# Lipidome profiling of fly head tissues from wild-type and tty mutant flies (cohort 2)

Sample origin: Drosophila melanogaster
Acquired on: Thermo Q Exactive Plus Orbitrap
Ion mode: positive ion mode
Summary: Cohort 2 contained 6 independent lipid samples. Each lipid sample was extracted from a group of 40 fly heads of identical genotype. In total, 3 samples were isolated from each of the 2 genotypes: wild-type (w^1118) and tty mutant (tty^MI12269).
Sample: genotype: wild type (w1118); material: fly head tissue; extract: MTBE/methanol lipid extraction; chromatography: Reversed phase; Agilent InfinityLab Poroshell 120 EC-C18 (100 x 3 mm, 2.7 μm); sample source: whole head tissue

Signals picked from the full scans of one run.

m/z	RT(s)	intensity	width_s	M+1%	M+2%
432.331	974	1.3e5	10	-	-
802.698	974	4.6e5	9	-	-
867.819	976	1.1e6	10	38	-
801.694	976	5.8e5	6	-	-
523.472	976	5.1e5	8	-	-
364.232	976	3.8e5	38	-	-
882.838	976	3.3e5	7	-	-
482.404	976	1.5e5	11	-	-
447.346	976	1.3e5	10	-	-
865.725	976	2.3e5	6	-	-
551.503	976	2.0e5	9	-	-
764.748	977	1.5e5	5	-	-
843.682	977	6.5e5	6	45	-
900.878	977	5.6e5	8	34	-
578.522	977	3.7e5	12	-	-
520.435	977	2.7e5	9	-	-
805.727	977	2.6e5	6	-	-
910.715	977	2.4e5	12	-	-
910.860	977	2.3e5	7	-	-
857.827	977	1.8e5	6	-	-
881.835	978	9.7e5	11	-	-
922.617	978	6.9e5	13	-	-
828.791	978	6.0e5	11	-	-
444.274	978	4.2e5	62	-	-
852.762	978	1.5e5	8	-	-
823.500	978	1.4e5	10	-	-
869.826	978	1.2e5	7	-	-
493.408	978	1.2e5	4	-	-
864.780	979	1.3e5	3	-	-
845.689	979	1.2e5	6	-	-
577.518	979	9.7e5	12	-	-
899.875	979	9.1e5	11	-	-
913.891	979	7.1e5	10	59	22
909.712	979	3.4e5	11	-	-
551.493	979	1.3e5	9	-	-
823.510	979	1.2e5	4	-	-
464.292	980	1.2e5	5	-	-
923.620	980	1.8e5	9	-	-
887.717	981	1.3e5	8	73	-
947.774	981	1.3e5	7	-	-
684.202	981	1.2e5	13	-	-
909.857	981	9.9e5	11	-	-
935.727	981	2.8e5	15	-	-
500.371	981	2.8e5	5	-	-
922.864	981	2.3e5	5	-	-
576.506	981	2.1e5	7	-	-
752.676	981	1.8e5	5	-	-
878.778	982	2.1e5	5	61	-
827.768	982	2.1e5	11	-	-
913.733	982	1.9e5	12	55	-
473.439	982	1.6e5	17	-	-
714.650	982	1.2e5	11	-	-
755.694	982	1.2e5	4	-	-
392.287	982	1.6e5	15	-	-
492.404	983	2.0e5	12	-	-
579.525	983	1.2e5	9	-	-
936.731	984	2.0e5	17	-	-
368.264	984	1.4e5	7	-	-
575.503	984	3.9e5	10	-	-
831.742	985	1.8e5	13	-	-
811.758	986	7.1e5	12	32	-
594.943	986	1.5e5	6	44	-
403.231	986	1.3e5	12	-	-
869.698	987	5.4e5	13	69	-
748.725	987	2.5e5	2	-	-
984.894	987	1.5e5	9	67	-
610.183	987	1.4e5	16	-	-
548.466	987	1.3e5	15	-	-
742.537	988	1.3e5	15	-	-
886.784	989	1.1e6	11	-	-
970.878	989	2.6e5	11	66	-
961.888	989	1.7e5	5	-	-
515.424	989	1.5e5	17	-	-
730.530	989	1.2e5	29	-	-
896.717	989	1.2e5	9	-	-
747.722	989	2.8e5	11	-	-
764.748	989	1.3e5	15	-	-
887.788	990	6.5e5	10	-	-
839.778	990	5.2e5	12	-	-
780.743	991	4.6e5	11	60	20
305.251	991	1.2e5	31	-	-
841.725	992	9.5e5	8	63	20
867.739	992	8.8e5	9	62	-
807.762	992	4.0e5	9	-	-
895.714	992	1.9e5	8	-	-
621.560	992	4.4e5	7	39	13
662.586	992	2.6e5	9	49	-
866.728	992	1.3e5	5	-	-
905.755	993	2.8e5	10	60	-
806.759	993	7.0e5	10	-	-
638.586	993	4.7e5	10	52	-
643.542	993	3.2e5	9	59	-
629.526	993	1.2e5	9	-	-
416.242	994	1.3e5	60	-	-
607.544	994	1.2e5	11	-	-
718.537	994	1.2e5	33	-	-
369.342	995	2.1e5	7	-	-
808.766	995	1.2e5	8	-	-
826.777	995	1.0e6	9	18	-
871.713	995	5.8e5	11	-	-
